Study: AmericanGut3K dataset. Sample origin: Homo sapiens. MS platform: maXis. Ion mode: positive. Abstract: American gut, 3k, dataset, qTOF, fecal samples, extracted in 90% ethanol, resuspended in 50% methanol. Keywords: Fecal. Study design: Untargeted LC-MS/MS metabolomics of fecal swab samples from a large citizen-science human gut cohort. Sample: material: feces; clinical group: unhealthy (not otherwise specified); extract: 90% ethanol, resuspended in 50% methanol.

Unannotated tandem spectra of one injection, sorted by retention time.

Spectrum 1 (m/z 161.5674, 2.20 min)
m/z	intensidade
84.9590	29
100.9915	75
109.0698	45
113.0351	30
126.0446	73
135.0481	52
137.0178	38
139.0510	100
139.9841	51
143.9736	22
145.0338	36
148.0618	35

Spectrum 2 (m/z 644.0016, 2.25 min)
m/z	intensidade
270.0641	6
271.0175	6
351.9629	7
421.4192	7
455.9977	8
517.9999	6
562.0096	9
597.6688	6
597.9812	11
602.0159	16
604.0353	6
641.0006	52
641.5152	15
644.0067	100

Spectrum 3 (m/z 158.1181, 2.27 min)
m/z	intensidade
97.0595	6
97.1008	4
98.0727	4
114.9687	5
116.9763	10
124.9987	12
139.0476	10
142.9827	5
145.9406	5
146.0446	7
146.0687	8
146.9621	7
153.0278	5
158.1189	100

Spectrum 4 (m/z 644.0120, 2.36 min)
m/z	intensidade
309.9621	5
373.9893	5
435.9865	9
500.3854	5
518.0059	8
540.0020	5
582.0224	6
594.8787	6
599.9839	5
602.0190	20
631.0035	7
641.0093	31
641.4962	7
644.0106	100

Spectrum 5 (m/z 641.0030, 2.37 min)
m/z	intensidade
185.9511	15
188.9132	14
245.9444	21
289.9434	14
306.9948	14
352.9552	14
479.0803	15
540.0137	17
579.8479	17
582.0181	20
602.0272	95
603.0211	19
631.2546	26
641.0070	100

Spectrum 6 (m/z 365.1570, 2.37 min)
m/z	intensidade
163.0258	7
204.7920	7
226.8791	5
254.9435	5
271.0872	5
305.1589	10
321.0605	5
332.0688	5
334.3081	7
342.9625	5
348.7315	6
361.1100	5
363.1622	74
365.1592	100

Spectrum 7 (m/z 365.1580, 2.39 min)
m/z	intensidade
305.1501	7
306.1586	3
363.1637	100
365.1605	36

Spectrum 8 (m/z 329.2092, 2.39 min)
m/z	intensidade
83.0633	4
89.0593	87
90.0586	6
133.0853	100
134.0896	7
167.0455	6
177.1104	38
195.1189	5
221.1335	8
222.0429	6
283.1765	13
290.0514	6
309.3772	5
327.1993	79

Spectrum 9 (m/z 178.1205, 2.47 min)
m/z	intensidade
91.0529	8
94.0139	7
97.9894	6
118.9226	7
119.0489	11
137.9657	8
164.9667	8
178.1216	100

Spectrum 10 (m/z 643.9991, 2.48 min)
m/z	intensidade
272.2868	16
303.7982	20
330.8668	15
459.4295	16
481.9860	16
523.4309	16
532.4626	19
561.9877	19
602.0265	100
622.0076	21
622.6954	16
639.9741	16
641.0038	37
641.4963	29

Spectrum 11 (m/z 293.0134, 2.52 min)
m/z	intensidade
145.0719	5
193.1339	15
194.1808	5
195.9778	8
202.1132	10
215.0201	9
231.9725	8
271.8654	5
290.9308	4
291.0797	10
293.0100	100

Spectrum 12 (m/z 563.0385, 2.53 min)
m/z	intensidade
156.0098	5
271.0279	6
293.0138	100
294.0162	14
295.0123	12
308.9756	2
311.0220	9
363.0080	3

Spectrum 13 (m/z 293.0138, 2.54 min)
m/z	intensidade
123.1144	6
143.0953	3
158.0121	3
169.9416	3
178.9978	3
193.1358	6
202.0915	3
206.1561	4
243.1464	3
245.1550	3
253.9027	3
253.9849	4
291.1376	4
293.0157	100

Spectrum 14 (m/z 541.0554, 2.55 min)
m/z	intensidade
92.0476	2
113.1304	3
136.0601	3
156.0106	39
157.0120	3
158.0056	3
271.0324	100
272.0345	15
273.0262	17
326.9857	2
356.1074	2
391.8887	2
404.0979	3
446.2510	2

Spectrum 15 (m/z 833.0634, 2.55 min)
m/z	intensidade
271.0302	40
293.0146	100
293.9548	12
294.0115	25
295.0096	30
352.9463	12
358.9018	12
407.7112	12
563.0329	28
565.0243	14
581.0389	16
601.0364	14
622.0317	23
652.9925	14

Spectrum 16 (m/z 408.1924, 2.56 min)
m/z	intensidade
112.9907	7
132.9663	7
151.0994	12
156.0124	9
213.9628	10
218.0745	7
226.9255	9
269.0463	7
271.9708	7
305.0275	10
349.1816	49
350.1837	17
383.9981	9
408.1940	100

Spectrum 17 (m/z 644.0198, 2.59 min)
m/z	intensidade
212.9138	23
270.9197	24
290.0542	23
371.9808	25
447.6785	25
455.9818	28
483.2254	24
562.0181	35
602.0209	100
621.6132	35
641.0118	80
641.2250	31
641.5117	49
642.0031	37

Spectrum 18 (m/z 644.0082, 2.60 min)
m/z	intensidade
108.1227	9
235.9114	9
318.0445	10
393.9775	12
482.0020	10
540.0061	13
540.9958	10
572.0792	8
602.0291	24
602.3972	11
640.9846	33
641.2463	16
641.4990	17
644.0105	100

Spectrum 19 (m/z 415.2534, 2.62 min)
m/z	intensidade
89.0598	75
133.0858	100
134.0900	11
175.0926	11
177.1103	52
221.1385	21
270.2055	6
283.1783	14
309.1891	7
327.1953	7
331.2195	6
371.2269	7
375.2378	7
415.2570	100

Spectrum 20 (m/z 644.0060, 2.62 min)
m/z	intensidade
173.0162	6
308.8336	7
340.8966	9
353.9516	9
373.9611	7
375.2935	8
518.0012	12
537.0901	10
542.4482	7
602.0131	22
603.0323	12
641.0029	32
641.5164	12
644.0105	100

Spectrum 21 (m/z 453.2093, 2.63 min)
m/z	intensidade
155.0243	5
202.0153	3
207.0590	3
221.8918	3
292.8786	3
294.1209	2
303.1077	3
306.9545	4
309.9581	3
396.9344	3
412.9977	3
414.7555	3
451.2025	9
453.2109	100

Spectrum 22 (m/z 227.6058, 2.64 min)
m/z	intensidade
110.0338	18
115.0773	23
126.0417	17
128.9479	33
138.0334	18
139.0507	34
146.0277	19
148.0551	32
161.0640	39
163.0268	37
183.0793	54
189.0449	23
205.0923	100
207.0524	71

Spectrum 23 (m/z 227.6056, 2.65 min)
m/z	intensidade
117.9781	23
145.0172	34
161.0642	82
162.9296	23
165.0298	21
169.0410	27
181.0360	19
181.9505	23
183.0774	46
205.0600	26
205.0913	44
207.0549	100
220.0467	19
226.0230	19

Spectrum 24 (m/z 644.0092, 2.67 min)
m/z	intensidade
212.9221	15
221.9364	10
311.9513	10
365.1212	9
418.0791	8
437.1344	8
600.9578	9
602.0300	33
620.9053	11
641.0027	63
641.0521	16
641.5168	16
641.9819	11
644.0114	100

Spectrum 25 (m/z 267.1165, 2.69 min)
m/z	intensidade
149.0192	7
169.1581	12
193.0684	4
205.1486	5
206.0222	6
210.9831	5
226.9901	8
231.1753	5
244.1038	8
252.9212	8
259.0143	6
265.2231	6
265.2576	5
267.1193	100

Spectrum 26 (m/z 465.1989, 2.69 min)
m/z	intensidade
133.0979	7
239.1511	11
243.0747	7
252.9500	10
257.1031	8
302.1428	8
306.0888	10
325.8239	8
349.1792	12
407.1855	39
423.4058	9
431.8232	11
435.2068	7
465.1969	100

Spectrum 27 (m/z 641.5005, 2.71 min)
m/z	intensidade
260.9215	17
307.1920	28
355.9590	19
398.9692	17
408.9073	19
433.1007	20
488.5931	16
520.0295	17
520.9961	18
535.2108	21
601.1553	19
602.0242	100
639.9847	19
641.5042	55

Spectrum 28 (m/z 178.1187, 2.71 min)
m/z	intensidade
105.0699	5
114.9483	7
115.9589	6
119.0482	25
120.0506	5
128.9487	7
133.1041	5
166.0056	6
167.0222	5
173.9516	7
178.1218	100

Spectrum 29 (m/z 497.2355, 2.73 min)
m/z	intensidade
159.1244	3
180.8959	4
247.0033	3
300.0811	3
417.3456	3
420.0267	3
437.2204	3
450.9611	3
451.1043	2
465.8308	4
470.9935	4
481.2414	3
495.2408	16
497.2352	100

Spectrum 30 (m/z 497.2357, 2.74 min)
m/z	intensidade
160.0602	4
255.0774	4
281.9691	4
306.9981	4
317.0921	4
393.2069	4
428.0060	4
437.2314	12
440.9286	5
450.9213	6
483.0800	4
493.9886	5
495.2381	82
497.2323	100

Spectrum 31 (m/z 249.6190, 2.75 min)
m/z	intensidade
119.0019	16
139.0516	18
161.0660	35
163.0293	21
170.0559	21
180.9826	20
183.0757	42
189.0441	28
205.0891	49
205.1304	23
217.8913	31
218.1071	27
220.9868	18
227.1031	100

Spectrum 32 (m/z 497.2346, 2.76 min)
m/z	intensidade
437.2382	9
438.2475	3
495.2411	100
497.2365	35

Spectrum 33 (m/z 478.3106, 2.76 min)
m/z	intensidade
87.0452	5
89.0595	70
90.0627	5
133.0854	55
134.0900	6
177.1105	21
267.1818	3
309.1805	4
327.2050	7
459.2783	100
459.3427	3
460.2792	20
461.2861	4
476.3116	53

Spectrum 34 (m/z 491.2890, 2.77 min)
m/z	intensidade
87.0454	27
103.0377	91
125.0609	19
133.0879	28
177.1152	21
207.1191	30
251.1570	17
351.1964	16
429.2473	17
437.2370	47
461.0860	23
473.2580	100
474.2514	55
491.2888	29

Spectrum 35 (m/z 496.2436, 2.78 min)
m/z	intensidade
117.9976	10
159.0961	8
185.0884	8
250.9148	8
257.8884	9
260.7844	9
267.1317	12
283.0679	8
382.9945	9
402.1642	15
433.4073	10
435.1535	8
437.2445	31
496.2430	100

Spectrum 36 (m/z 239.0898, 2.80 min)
m/z	intensidade
80.9604	9
192.9047	5
195.1246	6
208.0089	8
214.9337	6
220.8168	5
239.0883	100

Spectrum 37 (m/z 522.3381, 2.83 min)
m/z	intensidade
89.0599	58
133.0857	40
177.1112	24
178.1161	5
221.1380	8
265.1612	4
309.1816	3
327.2099	3
503.3058	94
504.3109	22
505.3114	3
520.2805	3
520.3323	100
522.3396	4

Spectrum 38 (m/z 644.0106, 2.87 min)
m/z	intensidade
227.9322	6
325.1060	4
393.9704	6
438.0168	4
479.1688	4
581.1528	5
602.0223	22
603.0305	8
622.0261	6
641.0001	35
641.3417	6
641.5018	9
642.3361	5
644.0098	100

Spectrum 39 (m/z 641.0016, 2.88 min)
m/z	intensidade
162.9456	30
212.9254	33
227.9655	35
269.0033	30
302.0511	30
361.1082	37
493.5137	39
495.9764	39
560.6352	53
592.5610	30
602.0125	68
603.5587	42
603.6966	31
641.0012	100

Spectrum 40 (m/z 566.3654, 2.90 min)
m/z	intensidade
89.0597	34
133.0855	35
177.1111	11
221.1375	2
265.1662	3
503.3095	3
547.3328	70
548.3395	15
549.3390	5
564.3589	100
566.3615	6

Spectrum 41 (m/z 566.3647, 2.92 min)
m/z	intensidade
87.0439	2
89.0595	41
131.0716	4
133.0849	38
134.0912	4
177.1103	10
221.1380	4
309.1872	2
353.2124	2
547.3336	78
548.3398	14
549.3407	3
564.3601	100
566.3715	5

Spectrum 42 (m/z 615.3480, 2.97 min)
m/z	intensidade
613.3404	100
615.3468	11

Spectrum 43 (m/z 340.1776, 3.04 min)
m/z	intensidade
154.9421	3
166.0885	4
176.8877	2
181.0355	3
191.1782	3
218.0124	2
218.9784	5
237.0797	3
245.1339	3
255.9844	3
287.0702	2
318.9503	4
338.1774	3
340.1772	100

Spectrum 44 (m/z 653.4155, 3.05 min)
m/z	intensidade
89.0608	56
131.0709	11
133.0848	81
177.1138	18
221.1382	7
265.1640	9
591.3630	7
608.9854	6
633.9368	7
635.3369	15
635.3822	76
636.3802	23
651.4183	7
653.4142	100

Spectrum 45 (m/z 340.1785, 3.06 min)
m/z	intensidade
89.0583	1
133.0823	4
142.0389	2
176.0339	1
208.0569	1
240.1044	2
247.0714	1
287.2431	2
305.0206	2
316.1538	2
323.1335	1
337.6748	2
338.1654	3
340.1784	100

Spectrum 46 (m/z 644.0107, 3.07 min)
m/z	intensidade
137.0123	9
165.0302	9
270.0049	10
446.0371	8
449.0505	8
455.0272	9
514.0406	8
519.7535	8
560.9857	8
602.0201	13
641.0046	28
641.3129	11
642.3358	8
644.0167	100

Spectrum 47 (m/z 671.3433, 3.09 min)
m/z	intensidade
237.0948	8
252.9291	7
342.1612	6
346.9784	7
352.7965	6
352.9425	8
365.0529	8
488.1591	6
534.8590	7
544.0184	6
565.1287	7
613.3305	11
614.2889	8
671.3498	100

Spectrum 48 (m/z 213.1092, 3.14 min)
m/z	intensidade
84.9585	11
111.0806	8
135.0097	7
143.9958	10
144.0791	8
149.9389	15
152.9305	9
158.9846	11
161.9949	6
213.1079	100

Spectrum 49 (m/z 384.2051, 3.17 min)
m/z	intensidade
89.0601	9
136.9369	3
151.0417	3
166.0918	3
188.1012	6
207.0622	3
221.1365	3
247.9346	5
277.0887	4
345.2436	3
351.0245	3
374.2132	5
382.0098	3
384.2039	100

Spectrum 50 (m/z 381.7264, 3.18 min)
m/z	intensidade
89.0605	100
102.0676	16
133.0857	93
144.0753	75
163.0331	31
177.1120	34
181.0405	16
210.1135	29
212.9331	16
232.1267	27
359.6882	23
362.7205	29
373.2116	58
373.7140	33

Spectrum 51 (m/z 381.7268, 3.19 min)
m/z	intensidade
89.0590	100
133.0884	62
144.0765	48
145.0837	20
188.1042	25
210.1118	29
217.1051	19
221.1379	28
232.1281	34
233.0921	23
254.1534	18
257.1038	17
284.1351	29
373.2177	67

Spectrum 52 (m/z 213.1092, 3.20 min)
m/z	intensidade
111.0063	11
131.9319	5
135.1104	7
141.0010	7
143.9931	5
155.1035	5
167.0132	4
167.9522	7
170.9567	5
190.0045	5
195.1155	13
196.1251	6
213.1080	100

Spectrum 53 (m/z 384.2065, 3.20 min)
m/z	intensidade
89.0595	9
165.1090	7
177.1121	14
188.1037	12
192.0240	8
232.1290	10
234.0461	7
247.9354	17
261.2532	7
322.1145	10
331.1803	7
363.8301	8
382.2070	7
384.2041	100

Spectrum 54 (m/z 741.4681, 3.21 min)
m/z	intensidade
81.0361	60
125.9348	67
177.1176	64
228.8664	62
272.8567	69
381.0991	62
404.9723	91
425.0663	64
643.2245	100
644.5007	69
682.1025	60
688.9656	67
704.5488	76
741.4760	62

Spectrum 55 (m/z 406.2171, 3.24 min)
m/z	intensidade
89.0612	12
133.0838	7
144.0718	6
188.1012	10
212.9137	5
233.0560	7
249.0968	5
345.0355	5
358.0438	5
365.0614	6
395.2406	6
403.7131	7
404.2099	10
406.2154	100

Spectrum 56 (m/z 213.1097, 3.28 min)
m/z	intensidade
88.9514	7
125.9846	14
149.0166	8
165.9991	7
176.9678	6
177.1609	7
191.0831	8
195.1252	19
196.1251	8
208.9908	6
213.1112	100

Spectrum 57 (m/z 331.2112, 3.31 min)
m/z	intensidade
123.0767	10
151.0277	7
154.9731	7
190.9524	11
197.0959	8
217.9667	10
231.0848	7
291.0709	9
301.0973	8
302.8527	8
307.1804	9
307.2102	11
329.1920	8
331.2104	100

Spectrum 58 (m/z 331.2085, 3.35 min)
m/z	intensidade
223.0231	4
244.9221	2
265.0707	2
294.1689	4
315.1270	4
326.0494	3
329.1584	3
329.1969	23
329.6756	3
331.2090	100

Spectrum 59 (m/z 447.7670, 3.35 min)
m/z	intensidade
80.0540	41
89.0665	91
133.0819	100
144.0762	94
149.0259	79
155.0696	49
177.1146	55
188.1024	69
193.0489	77
210.1180	86
232.1314	59
241.1281	58
318.2128	46
442.9142	38

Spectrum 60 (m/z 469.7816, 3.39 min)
m/z	intensidade
89.0596	100
133.0856	37
155.0968	30
166.0893	28
177.0184	25
177.1126	62
210.1195	35
265.1726	50
276.1326	23
320.1854	24
450.2918	44
461.7657	30
467.1505	26
467.2543	33

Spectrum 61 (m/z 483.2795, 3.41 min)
m/z	intensidade
87.0415	13
89.0597	100
133.0854	88
134.0873	11
155.0981	17
166.0877	15
175.0939	13
177.1131	42
188.0996	13
219.1209	12
221.1384	41
232.1303	17
254.1462	15
480.2715	13

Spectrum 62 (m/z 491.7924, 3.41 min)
m/z	intensidade
80.0545	28
89.0609	37
133.0847	100
166.0906	20
175.0930	17
188.1063	30
210.1172	26
221.1409	47
251.0783	19
277.0912	21
347.1399	17
481.3160	24
483.2867	80
484.2895	23

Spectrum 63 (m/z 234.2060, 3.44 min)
m/z	intensidade
95.0859	4
122.0841	5
147.1207	11
170.9457	5
173.1316	6
175.1096	7
186.1824	17
187.1836	5
189.0486	5
212.9530	6
234.2086	100

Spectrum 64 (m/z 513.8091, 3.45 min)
m/z	intensidade
89.0593	57
102.0676	16
124.0817	14
133.0854	100
144.0752	14
166.0905	19
177.1132	32
188.0916	25
265.1638	30
276.1577	18
386.2310	20
494.3059	15
505.2969	45
505.7950	22

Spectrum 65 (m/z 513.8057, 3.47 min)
m/z	intensidade
89.0611	75
133.0874	99
157.0857	48
166.0879	84
177.1134	100
181.0390	45
190.0582	56
221.1324	92
238.8743	48
261.1353	45
322.0093	53
333.0008	59
367.0289	65
386.0185	45

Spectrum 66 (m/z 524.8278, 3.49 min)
m/z	intensidade
89.0595	66
133.0836	100
134.0909	18
166.0912	17
177.1095	70
188.1019	26
204.0633	16
210.1221	39
221.1399	29
243.1479	14
265.1595	30
278.9695	14
516.8212	15
523.2757	34

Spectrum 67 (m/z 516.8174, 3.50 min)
m/z	intensidade
80.0564	12
89.0585	36
102.0694	23
107.0687	17
111.0729	14
124.0794	14
133.0853	100
177.1116	39
193.0521	15
199.1277	11
221.1394	55
235.1208	11
243.1493	14
283.1861	11

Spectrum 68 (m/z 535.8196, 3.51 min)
m/z	intensidade
89.0613	45
133.0860	100
152.0614	14
155.0967	22
160.0693	14
177.1114	44
193.0494	54
199.1247	42
237.0711	48
247.1515	13
254.1443	14
349.1854	14
519.2490	31
527.3052	37

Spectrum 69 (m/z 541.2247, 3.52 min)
m/z	intensidade
80.0537	15
89.0612	83
102.0663	20
133.0857	40
155.0985	32
176.1172	19
177.1109	53
243.1504	15
265.1626	16
538.2938	100
538.7994	81
539.3103	20
539.3477	17
541.2288	67

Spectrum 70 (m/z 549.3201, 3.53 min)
m/z	intensidade
80.0555	16
89.0581	38
90.0647	24
133.0871	100
144.0775	16
166.0882	21
177.1113	85
210.1176	47
221.1325	14
232.1318	29
254.1451	24
255.1452	16
265.1623	26
547.2507	14

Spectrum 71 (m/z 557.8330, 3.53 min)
m/z	intensidade
89.0609	45
133.0862	64
166.0876	21
177.1101	39
178.1340	18
188.0978	15
233.0541	15
276.1555	21
521.1017	17
546.8411	15
547.3568	20
549.3185	100
549.8274	36
557.8276	66

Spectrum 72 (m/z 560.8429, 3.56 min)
m/z	intensidade
80.0548	45
89.0597	91
102.0678	25
131.0677	29
133.0827	100
177.1122	58
193.0505	37
199.1280	26
221.1393	34
237.0766	45
243.1498	23
287.1674	21
441.2695	16
557.8137	18

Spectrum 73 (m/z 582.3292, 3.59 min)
m/z	intensidade
89.0585	43
133.0844	57
144.0776	14
155.1017	19
177.1145	14
193.0531	19
237.0730	18
265.1668	16
481.2753	11
563.2760	11
571.3328	19
571.8316	13
580.6788	10
582.3238	100

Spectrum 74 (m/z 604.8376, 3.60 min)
m/z	intensidade
87.0431	10
89.0615	10
133.0852	16
144.0792	7
193.0491	25
210.1155	13
237.0737	16
254.1450	12
564.0533	9
593.3421	18
593.8452	22
601.8575	28
602.3620	7
604.8395	100

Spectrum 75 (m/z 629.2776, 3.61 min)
m/z	intensidade
100.9510	5
303.0669	3
323.0049	3
347.9558	4
468.1137	3
487.1155	3
498.2067	5
596.9315	3
616.8470	3
626.2329	5
626.3508	10
626.8557	10
627.3481	7
629.2762	100

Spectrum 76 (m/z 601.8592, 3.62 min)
m/z	intensidade
89.0614	65
131.0752	20
133.0860	100
134.0882	19
177.1113	83
188.1029	19
221.1414	24
274.9067	18
317.6879	18
439.2369	18
593.3463	60
599.3831	19
599.8928	24
601.8570	64

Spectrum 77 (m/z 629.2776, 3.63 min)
m/z	intensidade
87.0418	4
129.0585	5
177.1177	6
262.1257	5
320.0587	6
322.8569	6
462.9310	5
538.0109	5
607.3170	5
611.9713	5
626.3513	100
626.8544	69
627.3574	28
629.2739	90

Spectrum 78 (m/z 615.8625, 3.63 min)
m/z	intensidade
89.0582	39
133.0860	100
177.1133	52
208.9300	20
210.1227	29
228.9113	30
241.9510	25
247.9353	24
267.9484	18
276.1570	24
287.1461	17
311.9497	23
540.0143	21
612.8823	20

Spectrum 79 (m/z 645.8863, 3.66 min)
m/z	intensidade
89.0611	19
99.0414	11
145.0784	12
166.0895	18
177.1107	26
243.1156	13
284.1490	12
303.1432	11
387.1631	13
637.3773	40
637.8597	13
643.8981	22
644.0093	92
645.8871	100

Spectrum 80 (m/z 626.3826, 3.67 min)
m/z	intensidade
177.1120	4
243.9417	6
245.9359	7
246.9246	4
247.9327	6
267.9401	4
289.9404	4
331.9540	4
332.9495	4
478.9922	4
541.0092	14
622.0253	6
623.0303	100
624.0362	31

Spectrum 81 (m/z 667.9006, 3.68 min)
m/z	intensidade
89.0591	41
133.0852	39
166.0913	30
177.1121	37
193.0490	43
221.1454	22
237.0774	35
254.1510	25
298.1718	21
584.9606	50
656.9024	31
657.4142	30
659.3813	50
667.9066	100

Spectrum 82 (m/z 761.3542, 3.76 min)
m/z	intensidade
216.9097	8
237.0713	12
285.0122	11
345.0561	10
354.1316	14
418.0211	11
490.1812	8
515.8287	9
565.8953	9
590.0305	10
614.4400	16
621.0238	10
749.3444	8
761.3602	100

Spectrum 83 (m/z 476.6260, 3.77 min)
m/z	intensidade
89.0601	100
102.0686	30
124.0904	17
133.0840	33
134.0889	23
146.0931	11
155.1003	49
156.1047	10
166.0875	12
177.1130	69
199.1259	11
200.1281	10
221.1360	26
326.6666	13

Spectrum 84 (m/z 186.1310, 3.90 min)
m/z	intensidade
95.0909	9
116.0098	11
117.0667	13
127.0381	13
127.0939	19
130.0459	10
140.9945	13
145.1047	16
154.9618	8
159.9671	11
161.9116	8
163.1168	100
164.1186	10
181.1238	53

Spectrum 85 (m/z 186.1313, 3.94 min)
m/z	intensidade
75.0267	9
117.9781	8
121.0718	8
125.1002	15
127.0942	20
135.0821	16
139.0785	5
143.9924	6
145.1001	16
163.1134	100
163.9384	7
164.1060	6
169.1161	6
181.1270	25

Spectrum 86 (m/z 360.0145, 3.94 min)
m/z	intensidade
90.9762	100
99.9880	41
107.0778	37
135.0445	51
153.0915	40
165.0993	43
189.1160	41
244.8402	34
255.2341	40
270.0752	41
305.1274	35
313.1911	47
320.1612	57
352.9680	38

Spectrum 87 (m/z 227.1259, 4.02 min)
m/z	intensidade
105.0718	10
115.0742	7
116.0053	11
145.9262	7
151.1155	11
163.9360	13
181.9520	9
191.1500	12
191.1839	8
201.0762	10
222.9857	9
227.1250	100

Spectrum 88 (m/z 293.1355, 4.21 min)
m/z	intensidade
99.9829	9
107.0726	14
117.0640	9
123.0813	11
173.1177	8
215.1332	9
221.0169	14
221.1182	11
229.2347	8
233.1251	14
262.1113	8
263.1284	9
291.2724	12
293.1381	100

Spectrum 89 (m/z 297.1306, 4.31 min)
m/z	intensidade
95.0804	7
120.0820	3
195.1853	2
237.1145	13
243.2924	4
250.9367	3
272.9930	3
279.0927	4
279.1873	3
279.2285	3
291.1334	5
295.1520	3
295.1919	4
297.1308	100

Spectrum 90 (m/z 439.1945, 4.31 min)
m/z	intensidade
81.0710	31
89.0646	37
123.0857	46
147.1161	40
237.1494	42
307.1196	35
319.1548	71
377.1520	82
379.1668	100
383.3218	32
401.9816	42
423.8466	35
433.0452	37
437.2264	41

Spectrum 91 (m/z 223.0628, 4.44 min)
m/z	intensidade
91.0524	40
149.1352	36
165.0525	62
174.9943	40
178.0410	51
178.1232	38
205.1946	55
207.0250	36
207.1366	57
209.0338	60
213.9733	60
220.0752	34
223.0648	100
